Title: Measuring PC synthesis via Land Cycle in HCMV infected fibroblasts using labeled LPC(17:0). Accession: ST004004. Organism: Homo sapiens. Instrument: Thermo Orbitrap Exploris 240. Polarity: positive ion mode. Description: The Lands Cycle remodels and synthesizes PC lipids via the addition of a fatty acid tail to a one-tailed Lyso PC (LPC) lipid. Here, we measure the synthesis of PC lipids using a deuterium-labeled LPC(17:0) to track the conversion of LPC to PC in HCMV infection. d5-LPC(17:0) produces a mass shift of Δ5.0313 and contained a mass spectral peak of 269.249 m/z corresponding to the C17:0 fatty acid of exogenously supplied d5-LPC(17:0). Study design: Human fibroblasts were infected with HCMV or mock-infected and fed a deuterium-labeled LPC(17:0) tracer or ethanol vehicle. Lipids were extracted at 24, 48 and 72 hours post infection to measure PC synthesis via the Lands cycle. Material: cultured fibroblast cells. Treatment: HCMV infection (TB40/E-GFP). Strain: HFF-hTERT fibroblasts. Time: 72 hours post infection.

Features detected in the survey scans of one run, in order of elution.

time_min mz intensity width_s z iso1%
12.63 878.8157 1.0e7 5 1 62
12.63 962.9097 6.8e6 5 1 69
12.63 883.7710 2.6e6 5 1 57
12.63 948.8942 1.3e6 5 1 73
12.63 920.8625 8.7e5 5 1 59
12.68 988.9253 3.5e6 7 1 74
12.68 974.9098 8.9e5 7 1 66
12.70 746.6803 9.2e5 6 1 53
12.71 904.8313 6.9e6 7 1 63
12.71 675.6043 6.3e6 6 1 51
12.71 754.7426 2.7e6 6 1 58
12.71 1328.2208 2.2e6 4 1 92
12.71 909.7866 1.4e6 7 1 56
12.72 369.3515 8.4e6 7 1 29
12.72 670.6492 2.4e6 4 1 49
12.72 1323.2656 1.4e6 4 1 104
12.78 701.6200 4.1e6 5 1 50
12.78 696.6647 3.3e6 5 1 54
12.78 780.7582 2.8e6 5 1 59
12.81 930.8468 1.1e6 8 1 62
12.83 772.6957 9.0e5 5 1 55
12.90 722.6805 1.2e6 5 1 48
12.90 727.6358 9.5e5 5 1 53
12.90 806.7740 8.9e5 6 1 65
12.96 880.8315 2.8e6 5 1 61
12.96 964.9255 2.0e6 5 1 70
13.03 906.8470 2.9e6 6 1 62
13.03 990.9411 1.9e6 6 1 70
13.04 748.6958 2.8e6 5 1 57
13.04 832.7896 2.1e6 6 1 56
13.04 753.6510 1.7e6 5 1 53
13.11 932.8625 1.1e6 7 1 60
13.19 703.6359 7.2e5 5 1 52
13.23 369.3516 1.6e6 7 1 29
13.23 808.7897 1.6e6 5 1 61
13.25 729.6514 1.8e6 5 1 57
13.25 724.6961 1.5e6 5 1 53
13.34 908.8626 1.1e6 5 1 62
13.34 750.7115 1.0e6 6 1 56
13.34 834.8053 8.3e5 6 1 57
13.34 755.6668 7.6e5 6 1 57
13.34 992.9567 7.5e5 5 1 77
13.42 934.8782 7.3e5 7 1 67
13.48 776.7270 2.2e6 5 1 59
13.48 860.8205 1.5e6 5 1 67
13.48 781.6824 1.3e6 5 1 58
13.49 960.8942 9.9e5 7 1 71
13.63 922.8570 7.1e5 5 1 77
13.68 752.7270 5.5e6 5 1 55
13.68 757.6823 4.8e6 5 1 54
13.68 836.8205 4.1e6 5 1 66
13.68 369.3515 3.9e6 5 1 29
13.68 948.8730 7.5e5 6 1 76
13.68 822.8052 7.3e5 5 1 59
13.77 778.7427 1.0e6 7 1 56
13.81 962.9099 9.2e5 7 1 65
13.85 988.9256 9.6e5 7 1 65
14.07 759.6980 1.6e6 5 1 57
14.07 838.8362 1.3e6 5 1 64
14.08 754.7427 9.5e5 4 1 60
14.10 780.7582 6.0e6 5 1 56
14.10 864.8517 4.7e6 5 1 62
14.10 369.3515 4.1e6 5 1 27
14.10 850.8360 8.5e5 4 1 65
14.11 785.7135 4.0e6 5 1 62
14.16 990.9410 9.1e5 7 1 80
14.48 866.8674 2.3e6 4 1 65
14.48 787.7293 2.0e6 4 1 59
14.48 782.7740 1.6e6 4 1 60
14.49 369.3515 2.2e6 5 1 28
14.51 808.7895 1.1e6 5 1 57
14.51 892.8829 9.0e5 5 1 65
14.52 813.7448 7.6e5 5 1 52
16.32 209.1172 7.4e5 35 - -
17.18 209.1172 7.5e5 20 - -
17.47 441.2247 1.4e6 477 - -
17.52 489.2246 8.1e5 484 - -
17.62 399.1778 2.4e6 465 - -
17.91 394.2224 1.4e6 612 - -
17.93 492.4046 2.2e6 547 - -
17.95 209.1172 7.7e5 49 - -
17.96 285.2980 7.6e5 867 - -
17.99 376.2118 1.1e6 595 - -
18.03 493.4080 7.6e5 549 - -
18.17 209.1172 7.2e5 6 - -
18.36 209.1172 7.3e5 37 - -
18.93 209.1172 7.2e5 7 - -
19.03 436.2693 9.6e5 624 - -
19.13 209.1172 7.5e5 55 - -
19.98 413.2662 9.3e5 586 - -
20.00 209.1172 7.5e5 75 - -
20.35 358.2012 1.1e6 822 - -
26.97 257.2668 2.4e6 21 1 8
27.04 256.2633 1.4e7 21 - -
27.23 284.2946 1.4e7 16 1 20
27.46 492.4046 5.4e6 13 1 32
27.46 478.3890 9.9e5 13 1 30
27.49 391.2843 8.4e6 14 1 26
27.49 413.2662 4.1e6 14 1 26
27.57 338.3417 3.2e6 9 1 25
